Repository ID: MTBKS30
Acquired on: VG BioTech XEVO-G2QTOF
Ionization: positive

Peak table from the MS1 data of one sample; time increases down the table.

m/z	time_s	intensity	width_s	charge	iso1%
200.166	681	2.3e2	4	-	-
235.133	681	1.8e2	5	-	-
130.163	681	1.6e2	5	-	-
610.178	681	1.3e2	3	-	-
355.410	681	1.2e2	5	-	-
544.218	681	1.2e2	6	-	-
295.222	681	1.2e2	8	-	-
335.200	681	3.5e2	8	-	-
200.127	681	2.6e2	9	-	-
381.165	681	2.0e2	15	-	-
153.125	681	1.1e2	5	-	-
182.190	684	1.6e2	20	-	-
422.308	684	3.3e2	7	-	-
631.117	684	2.4e2	3	-	-
339.353	684	1.8e2	6	-	-
254.155	685	3.3e2	7	-	-
351.197	685	2.7e2	9	-	-
365.156	685	1.6e2	9	-	-
132.139	685	1.3e2	9	-	-
610.188	685	1.2e2	9	-	-
236.963	686	2.2e2	22	-	-
703.330	686	1.8e2	3	-	-
645.230	686	1.7e2	3	-	-
409.169	686	1.7e2	6	-	-
200.162	686	1.6e2	7	-	-
184.988	686	2.2e2	9	-	-
347.183	686	1.8e2	11	-	-
337.209	686	1.4e2	19	-	-
236.142	687	2.5e2	7	-	-
225.166	687	2.4e2	18	-	-
413.165	687	1.7e2	2	-	-
102.075	687	1.4e2	9	-	-
417.213	687	1.2e2	8	-	-
501.836	688	3.7e2	7	-	-
525.225	688	2.4e2	10	-	-
524.350	688	1.9e2	8	-	-
415.281	688	1.6e2	12	-	-
70.065	688	1.5e2	22	-	-
534.808	688	1.4e2	14	-	-
200.123	688	1.2e2	10	-	-
631.101	688	1.2e2	13	-	-
479.822	689	3.1e2	5	-	-
471.311	689	2.3e2	4	-	-
383.178	689	1.4e2	20	-	-
545.868	689	1.4e2	9	-	-
251.186	689	1.3e2	8	-	-
566.145	689	1.2e2	13	-	-
468.276	691	3.0e2	7	-	-
167.036	691	2.3e2	5	-	-
832.633	691	1.9e2	10	-	-
171.145	692	3.7e2	10	-	-
523.840	692	3.0e2	5	-	-
512.796	692	2.6e2	6	-	-
788.625	692	2.4e2	4	-	-
480.331	692	2.2e2	7	-	-
275.124	692	1.8e2	7	-	-
369.202	692	1.3e2	12	-	-
534.817	692	3.5e2	7	-	-
700.567	692	3.1e2	3	-	-
490.278	692	2.8e2	7	-	-
744.588	692	2.8e2	6	-	-
899.585	692	2.4e2	5	-	-
767.508	692	2.4e2	6	-	-
480.324	692	1.9e2	8	-	-
353.205	692	1.7e2	9	-	-
170.095	693	2.8e2	8	-	-
568.469	693	2.5e2	4	-	-
657.538	693	2.4e2	5	-	-
832.649	693	2.3e2	3	-	-
491.300	693	2.2e2	9	-	-
596.520	693	1.3e2	4	-	-
811.561	693	1.2e2	10	-	-
565.136	694	3.4e2	11	-	-
363.151	694	1.9e2	8	-	-
191.959	694	1.7e2	12	-	-
513.302	694	1.6e2	3	-	-
701.559	694	1.6e2	4	-	-
102.072	694	1.2e2	9	-	-
235.135	694	1.1e2	9	-	-
524.459	695	2.7e2	4	-	-
200.131	695	2.1e2	7	-	-
508.458	695	1.8e2	4	-	-
613.512	695	1.6e2	5	-	-
679.455	695	1.6e2	4	-	-
569.468	695	1.1e2	5	-	-
171.152	696	3.2e2	6	-	-
656.550	696	2.8e2	6	-	-
480.424	696	2.8e2	6	-	-
723.483	696	2.4e2	6	-	-
425.154	696	1.9e2	7	-	-
785.457	696	1.7e2	4	-	-
464.428	696	1.3e2	6	-	-
102.090	696	1.3e2	4	-	-
633.293	696	1.2e2	6	-	-
112.086	696	3.5e2	7	-	-
233.080	696	3.2e2	7	-	-
502.349	696	2.8e2	15	-	-
701.421	696	1.6e2	6	-	-
503.339	696	1.4e2	15	-	-
336.197	696	1.4e2	7	-	-
612.510	697	3.9e2	9	-	-
721.469	697	3.4e2	4	-	-
985.643	697	2.4e2	5	-	-
700.564	697	2.0e2	4	-	-
363.157	697	1.7e2	7	-	-
184.982	697	1.6e2	6	-	-
319.113	697	1.1e2	11	-	-
525.237	697	1.8e2	5	-	-
347.183	697	1.5e2	6	-	-
534.829	697	1.3e2	6	-	-
158.156	697	1.3e2	8	-	-
613.496	697	1.2e2	9	-	-
898.592	699	2.1e2	6	-	-
397.159	699	1.4e2	6	-	-
534.311	699	1.2e2	4	-	-
143.124	699	2.4e2	14	-	-
236.966	699	2.2e2	6	-	-
415.190	699	1.2e2	7	-	-
236.145	700	2.4e2	6	-	-
399.195	700	2.1e2	7	-	-
422.302	700	1.3e2	5	-	-
354.407	701	3.1e2	7	-	-
853.596	701	1.7e2	6	-	-
413.172	701	1.5e2	11	-	-
457.317	701	1.3e2	4	-	-
140.107	701	1.3e2	7	-	-
353.208	701	3.2e2	6	-	-
200.162	701	2.1e2	8	-	-
897.612	701	1.9e2	5	-	-
135.077	701	1.7e2	3	-	-
420.315	701	1.6e2	4	-	-
279.234	701	1.3e2	3	-	-
633.285	701	1.3e2	7	-	-
365.171	701	3.4e2	3	-	-
184.131	701	2.9e2	21	-	-
458.284	701	1.4e2	7	-	-
566.144	701	1.3e2	6	-	-
413.294	702	3.4e2	3	-	-
202.182	702	3.3e2	4	-	-
335.207	702	3.0e2	2	-	-
231.100	702	2.5e2	8	-	-
427.159	702	1.9e2	4	-	-
70.065	702	1.1e2	5	-	-
184.134	702	2.9e2	15	-	-
525.222	702	2.6e2	7	-	-
429.242	702	2.3e2	2	-	-
501.354	702	1.9e2	5	-	-
721.495	702	1.9e2	3	-	-
139.915	702	1.4e2	10	-	-
809.556	703	2.4e2	2	-	-
275.125	703	2.1e2	10	-	-
409.164	703	1.8e2	17	-	-
179.063	703	1.5e2	4	-	-
633.451	703	1.4e2	7	-	-
590.417	703	1.2e2	3	-	-
490.292	703	1.1e2	6	-	-
363.154	703	2.6e2	2	-	-
337.210	703	2.2e2	6	-	-
279.096	703	1.8e2	5	-	-
149.021	703	1.6e2	8	-	-
941.603	703	1.4e2	6	-	-
545.388	703	1.3e2	6	-	-
170.098	704	2.0e2	6	-	-
545.371	704	2.1e2	2	-	-
638.413	704	1.9e2	3	-	-
235.183	704	1.8e2	9	-	-
457.332	704	1.3e2	2	-	-
142.098	705	1.7e2	5	-	-
86.079	705	1.2e2	4	-	-
354.417	705	2.3e2	4	-	-
200.128	706	3.8e2	12	-	-
132.137	706	1.6e2	12	-	-
409.174	706	1.5e2	4	-	-
100.073	706	1.4e2	8	-	-
336.208	706	1.2e2	8	-	-
422.294	706	1.2e2	4	-	-
367.186	707	3.7e2	12	-	-
425.163	708	2.0e2	4	-	-
413.176	708	1.8e2	4	-	-
236.959	708	1.7e2	5	-	-
112.088	708	2.9e2	5	-	-
366.174	708	1.6e2	5	-	-
222.851	708	1.4e2	5	-	-
184.988	708	1.3e2	6	-	-
234.967	709	3.0e2	5	-	-
136.021	709	2.0e2	8	-	-
425.152	709	1.7e2	4	-	-
379.150	709	1.7e2	7	-	-
385.128	709	1.3e2	1	-	-
422.298	709	1.2e2	8	-	-
397.165	709	1.2e2	2	-	-
254.154	709	3.5e2	7	-	-
200.131	709	1.5e2	4	-	-
409.163	709	1.3e2	7	-	-
365.143	709	1.1e2	5	-	-
104.109	710	3.5e2	3	-	-
813.490	710	3.4e2	4	-	-
637.404	710	3.1e2	3	-	-
419.316	710	1.5e2	3	-	-
149.024	710	1.4e2	5	-	-
383.176	710	1.4e2	5	-	-
633.287	710	1.4e2	10	-	-
471.292	710	1.4e2	3	-	-
187.127	711	1.7e2	14	-	-
277.105	711	1.7e2	14	-	-
279.099	711	1.7e2	3	-	-
381.166	711	2.6e2	12	-	-
363.164	711	1.9e2	7	-	-
351.192	712	3.7e2	9	-	-
111.017	712	1.9e2	5	-	-
135.079	712	1.1e2	5	-	-
226.181	713	1.8e2	7	-	-
728.182	713	1.6e2	8	-	-
537.866	713	1.4e2	6	-	-
228.193	713	3.2e2	5	-	-
1013.665	713	3.2e2	9	1	54
363.158	713	3.1e2	18	-	-
236.144	713	2.5e2	13	-	-
207.157	713	2.0e2	6	-	-
321.326	713	1.5e2	6	-	-
375.210	713	1.2e2	4	-	-
353.208	714	3.3e2	8	-	-
504.810	714	3.1e2	8	-	-
335.207	714	2.1e2	5	-	-
235.183	714	2.0e2	11	-	-
570.353	714	1.2e2	9	-	-
970.630	714	1.2e2	9	-	-
538.374	714	1.1e2	5	-	-
234.962	716	3.2e2	10	-	-
925.599	716	2.3e2	5	-	-
336.203	716	1.6e2	8	-	-
485.333	716	1.4e2	8	-	-
493.841	716	3.5e2	5	-	-
548.837	716	3.3e2	8	-	-
525.217	716	2.1e2	4	-	-
505.305	716	1.7e2	9	-	-
565.161	716	1.2e2	5	-	-
570.341	717	1.5e2	2	-	-
772.602	717	1.5e2	5	-	-
925.636	717	3.8e2	7	-	-
537.860	717	2.3e2	3	-	-
728.612	717	1.4e2	3	-	-
247.115	717	1.4e2	5	-	-
102.074	717	1.2e2	22	-	-
571.360	717	1.2e2	7	-	-
971.623	717	1.1e2	4	-	-
793.525	718	3.0e2	6	-	-
240.156	718	2.8e2	5	-	-
515.849	718	2.2e2	6	-	-
413.167	718	1.6e2	6	-	-
428.994	718	1.2e2	3	-	-
363.142	718	1.2e2	5	-	-
429.233	718	1.2e2	4	-	-
661.454	718	3.2e2	6	-	-
482.295	718	2.4e2	9	-	-
684.575	718	1.5e2	5	-	-
279.103	718	1.4e2	3	-	-
349.174	719	3.9e2	3	-	-
565.153	719	3.4e2	3	-	-
926.614	719	3.0e2	9	1	38
640.543	719	2.6e2	4	-	-
617.412	719	2.0e2	4	-	-
337.210	719	1.4e2	11	-	-
750.535	719	2.7e2	3	-	-
706.503	719	2.5e2	4	-	-
705.473	719	2.3e2	5	-	-
662.474	719	2.1e2	5	-	-
182.192	719	1.8e2	7	-	-
122.924	719	1.8e2	4	-	-
429.243	719	1.8e2	4	-	-
132.136	719	1.5e2	7	-	-
567.148	719	1.1e2	2	-	-
661.479	720	3.3e2	7	-	-
189.961	720	2.4e2	5	-	-
170.095	720	2.4e2	3	-	-
750.515	720	2.2e2	4	-	-
187.124	720	1.9e2	3	-	-
233.083	720	1.7e2	4	-	-
422.308	720	1.5e2	8	-	-
839.562	720	1.5e2	2	-	-
816.622	720	1.2e2	3	-	-
529.389	720	3.5e2	8	-	-
596.516	720	2.9e2	3	-	-
354.405	720	2.4e2	2	-	-
235.179	720	2.0e2	7	-	-
1013.700	720	1.6e2	8	-	-
705.486	721	2.9e2	5	-	-
565.143	721	2.7e2	5	-	-
838.583	721	2.3e2	4	-	-
399.190	721	2.2e2	4	-	-
251.183	721	1.8e2	11	-	-
369.204	721	1.6e2	4	-	-
184.986	721	1.6e2	11	-	-
441.335	721	3.2e2	6	-	-
515.858	721	2.6e2	4	-	-
353.209	721	1.8e2	3	-	-
347.182	721	1.4e2	10	-	-
142.097	721	1.3e2	9	-	-
350.183	722	1.4e2	6	-	-
383.178	722	1.4e2	5	-	-
633.294	722	1.1e2	4	-	-
485.355	722	3.5e2	6	-	-
236.963	722	3.3e2	17	-	-
184.135	722	3.0e2	6	-	-
191.960	722	2.0e2	14	-	-
207.159	722	1.8e2	9	-	-
379.151	722	1.6e2	7	-	-
728.575	722	1.4e2	5	-	-
282.224	722	1.1e2	7	-	-
198.147	724	1.4e2	7	-	-
240.154	724	1.3e2	5	-	-
345.038	724	1.2e2	10	-	-
279.095	724	1.1e2	5	-	-
200.164	725	2.3e2	12	-	-
486.368	725	2.0e2	6	-	-
415.187	725	2.5e2	3	-	-
415.176	726	1.2e2	7	-	-
279.103	726	1.1e2	3	-	-
233.077	726	2.0e2	6	-	-
337.212	726	1.8e2	6	-	-
363.140	726	1.1e2	7	-	-
136.021	727	2.1e2	17	-	-
184.137	727	1.8e2	7	-	-
234.965	728	3.0e2	7	-	-
381.172	728	2.4e2	5	-	-
200.126	728	1.8e2	3	-	-
233.079	728	1.7e2	4	-	-
100.075	729	2.4e2	10	-	-
279.101	729	2.1e2	5	-	-
103.958	729	1.2e2	3	-	-
354.409	729	2.4e2	10	-	-
189.963	730	1.3e2	8	-	-
283.265	730	1.1e2	3	-	-
184.982	730	1.1e2	5	-	-
429.010	730	1.6e2	4	-	-
103.132	730	1.2e2	9	-	-
338.338	732	2.3e2	5	-	-
381.161	732	1.7e2	5	-	-
399.184	732	1.6e2	6	-	-
567.155	732	1.3e2	6	-	-
365.170	733	2.7e2	8	-	-
525.224	733	1.9e2	5	-	-
429.238	733	1.8e2	4	-	-
234.966	733	3.2e2	4	-	-
184.132	733	2.4e2	13	-	-
441.274	733	1.1e2	3	-	-
182.188	734	1.3e2	8	-	-
279.095	734	1.3e2	8	-	-
336.202	734	1.2e2	6	-	-
234.960	734	3.9e2	2	-	-
354.408	734	2.3e2	7	-	-
140.105	734	1.1e2	3	-	-
112.090	735	2.2e2	4	-	-
200.128	735	1.7e2	8	-	-
102.073	735	1.7e2	3	-	-
129.063	735	1.2e2	3	-	-
381.175	735	1.2e2	3	-	-
565.142	735	3.6e2	8	-	-
413.178	735	2.1e2	4	-	-
399.204	735	1.2e2	3	-	-
334.051	735	1.1e2	3	-	-
235.182	736	1.2e2	3	-	-
187.129	737	1.7e2	3	-	-
124.083	737	3.7e2	9	-	-
122.924	737	2.4e2	7	-	-
191.956	738	1.7e2	8	-	-
273.113	738	1.1e2	4	-	-
231.100	738	2.9e2	12	-	-
130.161	738	2.5e2	5	-	-
428.995	738	1.8e2	5	-	-
431.006	738	1.1e2	3	-	-
289.136	739	3.8e2	5	-	-
236.963	739	3.6e2	13	-	-
353.212	739	2.6e2	6	-	-
275.126	739	2.1e2	5	-	-
273.168	739	1.4e2	3	-	-
349.166	739	1.3e2	6	-	-
112.017	739	1.2e2	6	-	-
170.096	739	2.7e2	5	-	-
207.156	739	1.6e2	11	-	-
254.154	741	3.4e2	16	-	-
112.087	741	3.3e2	5	-	-
363.154	741	2.7e2	5	-	-
143.128	741	2.5e2	5	-	-
397.164	741	1.5e2	5	-	-
369.203	741	1.3e2	8	-	-
415.202	741	1.1e2	6	-	-
399.186	742	1.3e2	7	-	-
367.187	742	3.7e2	2	-	-
200.165	742	2.0e2	4	-	-
200.132	742	2.0e2	3	-	-
191.961	742	1.3e2	4	-	-
351.196	743	3.5e2	9	-	-
236.144	743	2.3e2	4	-	-
136.021	743	2.2e2	5	-	-
142.092	743	1.6e2	4	-	-
225.169	743	1.2e2	8	-	-
158.117	743	1.1e2	9	-	-
233.078	743	2.7e2	9	-	-
336.205	743	1.6e2	8	-	-
